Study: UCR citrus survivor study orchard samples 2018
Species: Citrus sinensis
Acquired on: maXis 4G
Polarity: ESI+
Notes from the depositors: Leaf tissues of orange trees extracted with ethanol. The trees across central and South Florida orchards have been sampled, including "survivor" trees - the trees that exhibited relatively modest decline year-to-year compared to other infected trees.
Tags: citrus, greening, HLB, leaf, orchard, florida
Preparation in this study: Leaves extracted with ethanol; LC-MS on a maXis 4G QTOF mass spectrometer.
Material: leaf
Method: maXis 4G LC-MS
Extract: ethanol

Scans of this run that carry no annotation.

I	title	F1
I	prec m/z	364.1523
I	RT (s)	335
peak,peak_mz,intensity
1,91.0538,12
2,105.0382,13
3,105.0693,16
4,144.0427,141
5,145.0449,14
6,172.0799,13
7,229.0851,31
8,230.0861,18
9,231.0302,17
10,242.9712,13
11,243.0996,999
12,244.1025,110
13,245.1039,23
14,253.7644,13
15,261.1102,27
16,262.0802,64
17,263.0883,19
18,265.0206,15
19,266.0735,31
20,273.0678,12
21,275.0751,23
22,275.1192,22
23,285.0389,22
24,345.1313,40
25,347.1020,13
26,362.1929,18
27,362.2426,64
28,364.1517,30

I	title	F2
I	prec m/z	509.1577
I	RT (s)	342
peak,peak_mz,intensity
1,189.0544,28
2,227.0325,46
3,229.0508,41
4,229.0862,32
5,244.0650,29
6,251.0688,402
7,252.0715,70
8,259.0966,80
9,260.1017,28
10,267.0623,31
11,269.0786,53
12,270.0840,25
13,272.0585,57
14,273.0658,37
15,274.0642,19
16,281.0793,999
17,282.0828,224
18,283.0930,18
19,299.0900,247
20,300.0913,45
21,305.0903,19
22,386.1083,42
23,401.1150,73
24,402.1187,20
25,410.1173,33
26,506.1768,36
27,507.2010,40
28,509.1550,110

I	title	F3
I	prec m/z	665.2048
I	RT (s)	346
peak,peak_mz,intensity
1,175.0403,51
2,181.0882,156
3,196.1109,189
4,197.1159,53
5,203.0702,275
6,227.0691,48
7,229.0848,29
8,245.0821,122
9,259.0973,147
10,266.1577,54
11,267.0632,109
12,305.0847,40
13,305.2061,51
14,323.1476,999
15,324.1495,106
16,327.1629,52
17,333.0665,46
18,351.0749,93
19,365.1432,55
20,369.1331,391
21,385.1207,40
22,407.2787,69
23,416.1212,127
24,417.1212,31
25,419.6501,241
26,420.1500,121
27,521.1569,40
28,536.1603,58

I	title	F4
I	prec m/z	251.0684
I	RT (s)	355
peak,peak_mz,intensity
1,105.0324,34
2,110.1045,46
3,132.0531,58
4,137.0574,52
5,139.0546,27
6,141.0235,46
7,141.0622,40
8,147.1172,44
9,148.0523,40
10,157.1012,38
11,159.0378,54
12,161.1302,36
13,177.0498,32
14,190.0582,30
15,193.0498,31
16,194.0737,47
17,195.0678,92
18,199.0742,52
19,200.0587,93
20,200.1543,39
21,218.0682,86
22,219.9518,34
23,224.1082,43
24,233.0816,59
25,235.1694,48
26,249.1829,78
27,251.0687,999

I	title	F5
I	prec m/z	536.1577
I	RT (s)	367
peak,peak_mz,intensity
1,259.0958,80
2,260.0993,11
3,281.0788,999
4,282.0821,110
5,299.0885,183
6,300.0902,18
7,416.1201,11

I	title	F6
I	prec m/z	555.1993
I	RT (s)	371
peak,peak_mz,intensity
1,161.0598,19
2,172.0753,30
3,176.0457,21
4,202.0858,138
5,203.0898,35
6,204.0419,21
7,219.0657,19
8,250.2514,33
9,258.1508,141
10,259.1520,33
11,263.2572,18
12,267.0627,19
13,272.0541,18
14,280.1318,303
15,280.2631,658
16,281.0784,180
17,281.1324,44
18,281.2659,69
19,282.0817,51
20,295.0993,25
21,297.1102,999
22,298.1140,183
23,298.2758,366
24,299.0887,24
25,299.2761,58
26,437.1976,18
27,495.1952,22
28,553.2379,30

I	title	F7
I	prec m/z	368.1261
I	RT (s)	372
peak,peak_mz,intensity
1,105.0332,148
2,106.0368,14
3,120.0434,64
4,121.0272,9
5,145.0273,19
6,201.0614,5
7,204.1033,29
8,224.1073,65
9,225.1066,11
10,233.0824,34
11,246.0897,268
12,247.0943,61
13,264.0997,53
14,265.1050,9
15,268.2706,5
16,349.2412,7
17,368.1263,999

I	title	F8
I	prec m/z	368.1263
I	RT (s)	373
peak,peak_mz,intensity
1,105.0337,156
2,106.0368,21
3,120.0449,15
4,145.0262,22
5,204.1037,5
6,224.1075,78
7,225.1098,8
8,246.0900,340
9,247.0937,58
10,264.1006,41
11,265.1028,7
12,349.2358,5
13,368.1269,999

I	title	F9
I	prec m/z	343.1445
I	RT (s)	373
peak,peak_mz,intensity
1,77.0386,21
2,91.0539,150
3,92.0582,11
4,97.0648,10
5,105.0335,998
6,106.0370,31
7,118.0653,50
8,119.0492,420
9,120.0518,21
10,122.0603,49
11,194.0960,14
12,221.1079,388
13,222.0923,999
14,223.0957,114
15,224.1076,751
16,225.1121,11
17,240.1030,16
18,343.1448,161

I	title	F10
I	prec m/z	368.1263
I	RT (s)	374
peak,peak_mz,intensity
1,105.0336,138
2,106.0370,7
3,145.0251,28
4,224.1083,62
5,225.1111,7
6,246.0901,323
7,247.0919,45
8,248.0959,5
9,264.0995,42
10,265.0467,9
11,368.1269,999

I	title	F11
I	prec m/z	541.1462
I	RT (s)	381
peak,peak_mz,intensity
1,159.0437,40
2,203.0318,91
3,204.0359,38
4,225.0522,175
5,226.0540,38
6,227.0333,88
7,240.0399,757
8,241.0425,97
9,254.0544,392
10,259.0937,55
11,267.0628,999
12,268.0678,145
13,281.0785,616
14,282.0811,111
15,297.0685,35
16,299.0921,86
17,315.1616,89
18,323.0913,70
19,412.0915,118
20,413.0932,39
21,469.1273,195
22,470.1259,42
23,471.2766,55
24,481.1261,82
25,483.1052,198
26,484.1066,79
27,539.1660,108
28,541.1477,370

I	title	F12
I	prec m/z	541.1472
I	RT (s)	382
peak,peak_mz,intensity
1,203.0345,39
2,225.0529,268
3,226.0547,59
4,227.0312,147
5,227.0704,56
6,240.0406,815
7,241.0444,174
8,253.0471,84
9,254.0558,452
10,255.0599,64
11,259.0962,72
12,267.0627,999
13,268.0675,214
14,272.0571,62
15,281.0784,706
16,282.0778,152
17,297.0730,44
18,299.0881,138
19,323.0862,47
20,412.0917,159
21,469.1273,255
22,470.1252,81
23,471.1338,38
24,481.1184,53
25,483.1073,234
26,524.1356,66
27,539.1654,175
28,541.1494,423

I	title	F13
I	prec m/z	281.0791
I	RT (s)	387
peak,peak_mz,intensity
1,81.0672,97
2,105.0354,94
3,120.0442,155
4,121.1017,153
5,133.0645,136
6,134.0633,218
7,141.0203,69
8,151.1064,71
9,155.0835,65
10,160.0514,67
11,161.0953,82
12,180.0466,90
13,183.0742,67
14,196.0270,76
15,199.0766,65
16,203.1820,80
17,205.0518,65
18,206.0942,76
19,208.0792,80
20,209.0802,67
21,210.0916,67
22,222.1074,73
23,236.1419,80
24,242.0893,82
25,258.0768,153
26,265.0795,84
27,278.0548,75
28,281.0800,999

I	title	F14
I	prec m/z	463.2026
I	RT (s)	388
peak,peak_mz,intensity
1,91.0539,68
2,105.0332,999
3,106.0376,60
4,118.0653,43
5,119.0494,47
6,156.0900,69
7,173.0963,107
8,174.1015,53
9,189.0544,103
10,190.0598,105
11,221.0967,152
12,222.0934,151
13,224.1089,117
14,229.0835,48
15,235.1238,170
16,236.1264,66
17,240.1015,431
18,241.1013,101
19,285.0790,84
20,323.1537,93
21,324.1388,132
22,341.1660,52
23,342.1543,84
24,357.1558,60
25,442.2064,93
26,445.1891,86
27,461.2294,195
28,463.2046,789

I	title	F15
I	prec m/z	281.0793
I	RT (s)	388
peak,peak_mz,intensity
1,85.1027,51
2,93.0699,74
3,109.1001,78
4,115.0760,42
5,130.0803,56
6,134.0598,41
7,134.1018,40
8,135.0802,40
9,135.1171,49
10,145.1029,52
11,169.0607,40
12,173.0989,42
13,179.1088,48
14,196.0867,58
15,210.1284,59
16,224.0745,46
17,224.1078,51
18,234.1202,41
19,237.0862,73
20,238.1513,41
21,240.0865,41
22,252.1425,52
23,257.1208,46
24,263.0601,49
25,264.2296,51
26,270.1006,83
27,272.0689,69
28,281.0819,999

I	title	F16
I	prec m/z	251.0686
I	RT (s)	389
peak,peak_mz,intensity
1,81.0711,52
2,83.0816,61
3,97.0624,49
4,97.1026,84
5,105.0348,54
6,123.0779,54
7,123.1156,78
8,134.0610,45
9,135.1116,43
10,137.1288,93
11,147.1203,55
12,153.0665,54
13,155.0882,67
14,159.0312,48
15,166.0880,45
16,167.0939,55
17,175.0326,51
18,175.1470,51
19,177.0491,72
20,177.1653,67
21,200.0380,40
22,200.0725,85
23,206.0447,54
24,207.0988,75
25,218.0685,45
26,233.0102,45
27,239.0872,63
28,251.0694,999

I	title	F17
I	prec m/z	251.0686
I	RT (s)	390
peak,peak_mz,intensity
1,97.1021,141
2,107.0848,216
3,119.0840,115
4,123.1204,141
5,124.0752,141
6,128.0633,160
7,137.1354,124
8,142.0617,105
9,149.0237,121
10,149.0996,98
11,155.0845,138
12,167.0823,105
13,169.1242,105
14,173.0618,95
15,177.0944,111
16,182.0971,98
17,193.0672,98
18,195.0697,98
19,203.1800,131
20,205.0802,115
21,209.0694,115
22,213.0914,193
23,217.1958,105
24,221.0872,121
25,227.0755,147
26,235.1371,174
27,249.1102,328
28,251.0698,999

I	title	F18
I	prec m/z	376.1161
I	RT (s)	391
peak,peak_mz,intensity
1,105.0709,29
2,114.0615,21
3,143.0840,23
4,147.0427,20
5,153.1812,22
6,155.0701,22
7,162.1412,18
8,192.0459,24
9,201.0079,21
10,229.0866,20
11,252.0633,18
12,253.1127,17
13,254.1217,42
14,259.0937,23
15,259.1688,17
16,263.1479,18
17,274.0875,17
18,281.1465,20
19,282.0617,22
20,286.0664,18
21,318.0194,19
22,319.1514,17
23,323.0867,28
24,336.1327,27
25,347.2054,17
26,356.0647,20
27,367.1124,17
28,376.1178,999

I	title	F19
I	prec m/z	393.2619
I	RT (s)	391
peak,peak_mz,intensity
1,121.0282,64
2,126.0936,22
3,128.0614,25
4,151.1137,22
5,153.0684,22
6,210.0390,26
7,215.0421,24
8,238.0495,22
9,284.1128,24
10,286.0663,43
11,298.0645,29
12,316.0821,26
13,319.1971,28
14,322.0017,82
15,324.0901,82
16,339.1113,36
17,344.0314,27
18,347.0076,27
19,354.1341,151
20,359.0415,33
21,376.0294,30
22,377.2735,31
23,382.1127,208
24,382.9985,25
25,383.1129,51
26,390.9913,26
27,391.6780,25
28,393.2627,999

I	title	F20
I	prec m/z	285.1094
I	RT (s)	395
peak,peak_mz,intensity
1,133.0301,143
2,133.0659,188
3,173.1368,139
4,177.0525,305
5,187.0402,229
6,189.0577,461
7,190.0599,148
8,195.0556,134
9,197.1104,130
10,199.0585,139
11,200.1060,220
12,201.0463,188
13,211.1365,220
14,212.0351,237
15,229.0357,143
16,229.0834,327
17,239.9912,166
18,241.9018,148
19,242.0448,130
20,243.0921,143
21,245.1137,999
22,253.0876,255
23,256.0715,143
24,262.0904,134
25,268.1128,134
26,273.0763,220
27,282.0946,287
28,285.1137,529

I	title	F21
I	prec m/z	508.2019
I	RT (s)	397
peak,peak_mz,intensity
1,134.0606,19
2,189.0550,14
3,229.0856,11
4,245.1181,297
5,246.1227,52
6,264.0897,10
7,264.1233,14
8,265.0479,11
9,265.0849,73
10,266.0882,12
11,267.1003,999
12,268.1029,121
13,273.0963,16
14,282.1032,47
15,285.1115,196
16,286.1155,24
17,291.1075,97
18,292.1096,10
19,389.1560,25
20,389.6595,10
21,395.1529,142
22,395.6536,84
23,396.1572,30
24,396.6590,10
25,404.1575,27

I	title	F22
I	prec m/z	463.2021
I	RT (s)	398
peak,peak_mz,intensity
1,81.0704,41
2,91.0538,98
3,105.0330,999
4,106.0365,106
5,119.0485,79
6,203.0691,55
7,215.0774,47
8,221.0956,118
9,222.0932,191
10,223.0932,40
11,224.1080,105
12,229.0857,63
13,235.1234,171
14,237.1462,39
15,240.1033,554
16,241.1052,95
17,245.1158,89
18,323.1503,71
19,324.1374,117
20,325.1488,57
21,403.1438,40
22,421.1554,51
23,443.2251,59
24,445.1964,114
25,447.2050,45
26,461.2303,419
27,461.3085,79
28,463.2026,713

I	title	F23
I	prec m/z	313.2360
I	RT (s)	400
peak,peak_mz,intensity
1,131.0499,32
2,145.0640,30
3,159.0441,33
4,173.0589,86
5,175.0390,50
6,187.0400,60
7,187.0742,36
8,201.0547,70
9,201.0907,50
10,203.0320,114
11,215.0338,188
12,215.0708,108
13,217.0488,63
14,229.0491,102
15,229.0847,87
16,239.0691,49
17,242.0562,30
18,243.0658,41
19,243.1035,101
20,245.0824,134
21,255.0997,61
22,257.0809,684
23,258.0855,61
24,259.0956,106
25,271.0970,363
26,272.0993,69
27,285.1484,33
28,313.2357,999

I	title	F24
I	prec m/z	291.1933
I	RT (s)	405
peak,peak_mz,intensity
1,85.0995,76
2,89.0595,171
3,99.1109,19
4,119.0803,21
5,128.0635,29
6,133.0821,41
7,141.1665,25
8,142.1739,19
9,145.0619,21
10,151.0962,190
11,166.0107,19
12,212.0799,20
13,214.0656,34
14,222.0568,48
15,229.0822,28
16,230.0457,18
17,231.0625,39
18,232.0881,20
19,250.0842,19
20,251.0677,339
21,252.0676,27
22,257.3127,19
23,269.0791,84
24,273.7041,22
25,275.0814,27
26,275.1321,21
27,280.0614,19
28,291.1931,999

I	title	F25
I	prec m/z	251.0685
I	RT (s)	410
peak,peak_mz,intensity
1,101.0629,27
2,106.0408,47
3,115.0580,37
4,117.0525,63
5,121.0649,50
6,123.1174,31
7,135.0471,46
8,135.1055,34
9,137.0849,39
10,148.0764,32
11,149.1341,39
12,163.0254,43
13,185.0870,46
14,193.0780,52
15,195.0554,52
16,195.0969,37
17,196.1089,25
18,198.1059,41
19,204.1395,32
20,213.7957,34
21,219.1045,30
22,220.1168,39
23,233.0463,30
24,234.1335,59
25,242.9763,34
26,245.0814,30
27,249.1859,41
28,251.0699,999

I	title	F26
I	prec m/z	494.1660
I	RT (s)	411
peak,peak_mz,intensity
1,244.0605,25
2,245.0634,27
3,246.0662,35
4,247.0681,21
5,251.0690,270
6,252.0730,32
7,265.0839,813
8,266.0872,125
9,267.1007,67
10,269.0824,24
11,272.0525,19
12,273.0573,21
13,274.0616,43
14,275.0651,34
15,491.1801,98
16,491.3477,25
17,492.1805,26
18,494.1667,999

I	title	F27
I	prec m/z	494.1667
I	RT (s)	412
peak,peak_mz,intensity
1,246.0673,22
2,251.0691,218
3,252.0715,24
4,265.0844,628
5,266.0889,96
6,267.1017,57
7,269.2086,17
8,272.0544,17
9,273.0604,24
10,274.0615,34
11,491.1819,96
12,491.3482,28
13,492.1833,25
14,494.1671,999

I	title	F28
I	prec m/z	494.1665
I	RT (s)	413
peak,peak_mz,intensity
1,244.0610,19
2,251.0685,203
3,252.0726,26
4,254.1188,19
5,265.0847,663
6,266.0872,102
7,267.0965,58
8,269.2097,27
9,274.0595,20
10,491.1809,46
11,491.3452,35
12,492.1832,39
13,492.3522,18
14,494.1665,999

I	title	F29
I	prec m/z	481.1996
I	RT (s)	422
peak,peak_mz,intensity
1,91.0550,43
2,105.0329,75
3,118.0659,51
4,119.0498,51
5,166.0508,21
6,181.0906,34
7,189.0584,42
8,196.1109,25
9,200.1075,240
10,201.1114,23
11,203.0687,24
12,222.0926,159
13,223.0984,37
14,229.0840,22
15,236.1117,31
16,240.1024,77
17,243.1010,37
18,251.0698,221
19,252.0750,46
20,255.0672,23
21,265.0840,208
22,266.0904,24
23,266.1517,34
24,269.0790,41
25,272.0598,19
26,467.3639,57
27,468.3691,22
28,481.2003,999

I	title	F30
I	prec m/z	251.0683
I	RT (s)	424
peak,peak_mz,intensity
1,79.0510,51
2,81.0699,68
3,105.0347,70
4,111.0819,44
5,133.0695,39
6,142.0738,67
7,145.0642,62
8,153.0611,42
9,153.1327,48
10,163.0193,50
11,166.0918,68
12,175.0806,61
13,191.0620,53
14,195.0658,139
15,202.0951,39
16,204.0781,58
17,204.1105,44
18,207.2102,47
19,207.9310,65
20,213.2245,53
21,216.0281,62
22,216.1767,45
23,217.1632,59
24,230.0756,54
25,233.0911,53
26,235.1370,53
27,249.1176,42
28,251.0692,999

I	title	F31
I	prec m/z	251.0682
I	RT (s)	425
peak,peak_mz,intensity
1,90.8948,74
2,97.9916,52
3,105.0338,134
4,105.0704,153
5,111.0810,157
6,123.0411,87
7,123.0741,72
8,131.0874,62
9,139.0062,60
10,166.0966,62
11,169.0466,93
12,169.1249,62
13,183.0701,74
14,185.0450,58
15,187.9597,64
16,188.0396,52
17,193.0524,54
18,193.0833,91
19,194.0792,66
20,195.1382,64
21,200.0919,54
22,200.9755,68
23,215.0201,77
24,217.0855,56
25,233.1897,106
26,235.1698,56
27,238.0870,70
28,251.0685,999

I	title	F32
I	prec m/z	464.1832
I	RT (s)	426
peak,peak_mz,intensity
1,121.0292,14
2,133.1025,14
3,137.1329,12
4,149.1330,13
5,159.1146,24
6,167.0865,13
7,173.0601,13
8,173.1317,21
9,189.0583,19
10,201.1646,21
11,203.1051,12
12,222.0889,220
13,223.0932,24
14,229.0864,20
15,230.1001,14
16,233.0944,16
17,240.1014,31
18,241.0860,15
19,253.0826,12
20,264.8794,13
21,265.0836,999
22,266.0869,142
23,267.0909,25
24,283.0923,16
25,283.2419,13
26,288.0836,15
27,461.2818,12
28,464.1843,702

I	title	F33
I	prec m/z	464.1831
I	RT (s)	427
peak,peak_mz,intensity
1,105.0344,35
2,119.0873,22
3,131.0502,24
4,147.1159,22
5,161.1323,30
6,173.1351,17
7,183.0806,18
8,187.0700,16
9,199.1129,24
10,200.1084,42
11,201.0921,17
12,205.0469,20
13,217.1233,27
14,222.0885,179
15,223.0928,32
16,229.0885,56
17,248.1306,41
18,265.0844,999
19,266.0863,176
20,267.0856,19
21,289.0911,17
22,316.1121,17
23,382.1040,30
24,435.1765,18
25,445.2181,32
26,461.2268,33
27,462.2234,25
28,464.1842,780

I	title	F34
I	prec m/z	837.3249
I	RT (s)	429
peak,peak_mz,intensity
1,243.1007,23
2,251.0681,49
3,256.0623,13
4,265.0845,150
5,266.0876,19
6,267.0641,14
7,282.0772,15
8,284.0926,17
9,310.1068,10
10,340.1562,157
11,341.1557,35
12,354.1309,29
13,367.1527,129
14,368.1543,30
15,493.1622,999
16,494.1659,321
17,495.1716,61
18,496.1714,20
19,611.3942,11

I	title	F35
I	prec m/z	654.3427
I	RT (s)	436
peak,peak_mz,intensity
1,121.0271,53
2,121.1013,38
3,188.0707,366
4,189.0528,35
5,189.0749,58
6,200.0710,83
7,201.0761,54
8,223.1092,37
9,224.1072,39
10,232.1345,44
11,242.1128,42
12,267.0555,45
13,268.1316,112
14,295.2406,36
15,298.1771,59
16,316.0804,75
17,326.1751,999
18,327.1776,253
19,338.2139,45
20,394.2415,464
21,395.2444,102
22,396.2448,46
23,608.3397,48
24,611.3893,69
25,612.3920,42
26,636.3330,71
27,637.3320,60
28,654.3426,125

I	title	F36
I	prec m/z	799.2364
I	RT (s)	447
peak,peak_mz,intensity
1,205.0494,75
2,229.0854,135
3,233.0813,216
4,234.0837,99
5,241.0456,45
6,253.0484,442
7,254.0501,91
8,255.1448,45
9,259.0988,54
10,260.0945,38
11,265.0834,40
12,267.0630,376
13,268.0649,66
14,275.0926,92
15,276.0951,47
16,281.0778,127
17,282.0850,44
18,285.1118,37
19,295.0933,198
20,296.0957,38
21,307.0956,116
22,313.0924,39
23,321.1102,57
24,525.1505,999
25,526.1539,336
26,527.1414,83
27,527.1607,89
28,799.2407,330

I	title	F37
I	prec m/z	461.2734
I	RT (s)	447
peak,peak_mz,intensity
1,81.0692,46
2,93.0701,37
3,95.0845,44
4,105.0341,60
5,109.1024,34
6,121.0263,40
7,123.1166,32
8,127.0145,50
9,147.1166,56
10,159.1150,37
11,166.0498,33
12,183.0427,81
13,189.0559,56
14,201.0534,62
15,203.0704,33
16,217.1219,33
17,229.0870,87
18,230.0886,38
19,261.2229,100
20,271.0594,77
21,301.1810,37
22,335.2589,999
23,336.2599,235
24,337.2669,45
25,340.1327,87
26,359.2233,121
27,459.2129,257
28,459.3292,183

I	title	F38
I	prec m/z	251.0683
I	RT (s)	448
peak,peak_mz,intensity
1,85.0626,64
2,86.0744,38
3,95.0849,69
4,99.0813,47
5,109.1024,38
6,111.0800,59
7,119.0846,43
8,125.0414,53
9,125.0912,52
10,164.9533,49
11,175.1120,53
12,182.9768,99
13,183.1153,43
14,186.0453,49
15,192.9553,40
16,195.1178,43
17,200.9841,47
18,209.1125,50
19,212.0542,59
20,213.0155,41
21,217.0985,66
22,218.9965,49
23,235.2400,50
24,238.9719,44
25,240.7629,58
26,245.0961,61
27,249.1966,40
28,251.0694,999

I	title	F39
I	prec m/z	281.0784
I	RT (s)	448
peak,peak_mz,intensity
1,85.0685,110
2,105.0712,107
3,113.0203,63
4,121.0254,68
5,125.0584,71
6,126.0576,83
7,127.0586,71
8,129.0665,63
9,149.1339,134
10,155.0865,161
11,159.0783,83
12,159.1173,88
13,162.0062,71
14,163.0792,78
15,164.0770,78
16,165.0529,63
17,168.0798,134
18,181.0658,66
19,181.0878,86
20,185.0870,64
21,203.0692,59
22,209.0863,91
23,223.1152,61
24,227.1095,183
25,234.0741,68
26,248.1305,71
27,277.0814,66
28,281.0805,999

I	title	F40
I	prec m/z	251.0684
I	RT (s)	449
peak,peak_mz,intensity
1,81.0708,95
2,85.0632,105
3,98.9722,88
4,107.0835,73
5,109.0969,65
6,120.0822,60
7,121.0294,75
8,137.0926,56
9,149.1320,164
10,160.0828,67
11,160.9240,73
12,168.9848,60
13,172.0567,80
14,173.0475,73
15,173.1338,60
16,181.0668,75
17,181.0934,65
18,203.1830,65
19,209.1006,58
20,210.1260,136
21,215.0991,80
22,218.9959,69
23,231.0984,110
24,235.1357,69
25,237.1221,71
26,240.1466,88
27,248.1234,80
28,251.0673,999

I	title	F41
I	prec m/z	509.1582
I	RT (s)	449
peak,peak_mz,intensity
1,119.0826,69
2,131.0487,90
3,147.1169,51
4,161.1354,82
5,189.0564,82
6,236.1413,51
7,243.1018,55
8,251.0696,486
9,252.0770,87
10,264.1395,179
11,265.0801,180
12,266.1510,158
13,267.0713,65
14,267.1066,73
15,269.0774,160
16,271.0983,51
17,272.0743,70
18,281.0795,999
19,282.0846,140
20,299.0894,270
21,321.1079,52
22,438.1232,73
23,452.1883,53
24,471.1659,51
25,506.1864,57
26,507.1736,71
27,507.2632,123
28,509.1576,686

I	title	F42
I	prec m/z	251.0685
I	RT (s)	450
peak,peak_mz,intensity
1,81.0686,345
2,85.0765,148
3,96.0405,143
4,116.9086,161
5,117.0672,94
6,131.0869,99
7,136.9356,112
8,154.9436,99
9,161.1340,220
10,164.9649,107
11,193.0870,157
12,193.1064,220
13,210.0560,121
14,217.1606,112
15,218.9842,63
16,223.1400,161
17,234.1230,179
18,235.1339,112
19,236.1057,166
20,243.0084,76
21,251.0709,999

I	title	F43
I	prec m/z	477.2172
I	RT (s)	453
peak,peak_mz,intensity
1,91.0545,49
2,105.0339,259
3,105.0694,380
4,189.0540,188
5,199.1130,129
6,203.0701,79
7,223.1075,63
8,229.0852,174
9,230.0884,68
10,234.0951,72
11,237.1132,84
12,240.1405,224
13,243.1007,52
14,246.1204,60
15,250.1255,84
16,251.0681,611
17,252.0705,100
18,265.0827,57
19,267.0624,152
20,269.0762,55
21,302.0979,60
22,356.1652,999
23,357.1663,310
24,360.1231,72
25,406.1304,130
26,474.1958,69
27,475.2003,100
28,477.2223,103

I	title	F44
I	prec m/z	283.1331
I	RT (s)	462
peak,peak_mz,intensity
1,131.0500,230
2,150.0334,60
3,155.0872,28
4,159.0447,26
5,161.0593,60
6,177.0489,46
7,182.0714,55
8,183.0841,34
9,184.0827,29
10,185.0513,26
11,189.0551,999
12,190.0574,97
13,201.0542,41
14,203.0717,87
15,210.0669,56
16,211.0763,41
17,215.0037,28
18,224.0569,24
19,225.0907,60
20,243.1001,28
21,252.0673,34
22,261.0594,24
23,262.0760,384
24,265.0692,34
25,271.0809,663
26,280.0869,184
27,281.0883,60
28,283.1331,298

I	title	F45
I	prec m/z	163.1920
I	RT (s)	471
peak,peak_mz,intensity
1,79.0753,73
2,81.0915,339
3,82.0952,13
4,83.1075,21
5,91.0778,16
6,93.0951,61
7,95.1111,52
8,105.0988,8
9,107.1142,659
10,108.1183,42
11,121.1335,53
12,135.1535,29
13,163.1922,999

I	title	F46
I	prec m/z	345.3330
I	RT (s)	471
peak,peak_mz,intensity
1,81.0527,673
2,81.0916,67
3,82.0563,20
4,93.0941,17
5,95.1117,60
6,105.0975,19
7,107.1135,98
8,109.1306,25
9,119.1179,49
10,121.1332,55
11,125.0909,865
12,126.0952,55
13,133.1372,54
14,135.1540,38
15,143.1067,103
16,147.1558,71
17,149.1729,13
18,160.1692,12
19,161.1746,29
20,163.1924,106
21,183.1483,77
22,203.2337,81
23,243.2381,999
24,244.2402,143
25,245.2449,15
26,261.2509,86
27,284.2722,17
28,345.3336,438

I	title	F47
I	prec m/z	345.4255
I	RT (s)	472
peak,peak_mz,intensity
1,81.0745,601
2,81.1136,78
3,82.0779,11
4,93.1210,29
5,105.1267,15
6,107.1430,76
7,119.1486,55
8,125.1245,719
9,126.1298,23
10,133.1725,23
11,143.1446,52
12,183.1981,82
13,243.3035,999
14,244.3068,141
15,245.3092,15
16,261.3236,73
17,262.3259,18
18,284.3499,13
19,345.4268,455

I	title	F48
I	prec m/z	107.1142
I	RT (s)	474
peak,peak_mz,intensity
1,79.0755,377
2,80.0806,14
3,91.0787,187
4,92.0855,17
5,95.0722,8
6,96.0296,7
7,105.0748,5
8,105.0981,85
9,107.1142,999

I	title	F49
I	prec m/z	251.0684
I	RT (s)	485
peak,peak_mz,intensity
1,85.0669,196
2,91.0539,74
3,118.9203,98
4,135.1189,116
5,140.0191,107
6,158.0786,104
7,163.0603,89
8,164.9586,107
9,165.1282,113
10,166.0890,708
11,175.1039,74
12,182.9719,147
13,184.9678,107
14,189.1697,77
15,190.9464,80
16,195.0675,104
17,197.0715,120
18,200.9844,64
19,205.8598,116
20,220.1086,101
21,221.1001,98
22,223.0948,120
23,234.1332,169
24,235.0960,86
25,235.1659,80
26,239.1068,110
27,247.9964,92
28,251.0690,999

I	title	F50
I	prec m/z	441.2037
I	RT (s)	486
peak,peak_mz,intensity
1,105.0350,31
2,109.1025,39
3,121.0239,22
4,131.0471,25
5,141.0183,24
6,161.1353,20
7,162.1310,24
8,175.1147,29
9,181.0477,26
10,187.0793,24
11,191.0340,40
12,193.0500,39
13,194.0516,23
14,199.1093,35
15,203.0686,31
16,263.1266,29
17,265.0842,999
18,266.0870,151
19,267.0906,27
20,269.1202,21
21,283.1022,41
22,285.0588,21
23,287.1983,25
24,323.1662,20
25,343.1118,28
26,439.1508,28
27,439.2296,47
28,441.2021,678

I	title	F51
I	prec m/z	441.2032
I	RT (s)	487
peak,peak_mz,intensity
1,107.0861,17
2,109.0984,53
3,119.0878,39
4,133.1064,21
5,141.0189,21
6,145.0623,30
7,146.0662,19
8,157.0979,17
9,159.0337,20
10,159.1150,25
11,161.1309,70
12,173.1323,19
13,178.0440,24
14,189.0515,33
15,193.0498,116
16,197.0960,21
17,203.0720,36
18,203.1823,20
19,213.1603,19
20,229.0861,30
21,262.1116,20
22,265.0829,999
23,266.0876,131
24,283.0948,27
25,325.1274,20
26,439.1761,24
27,439.2256,22
28,441.2045,739
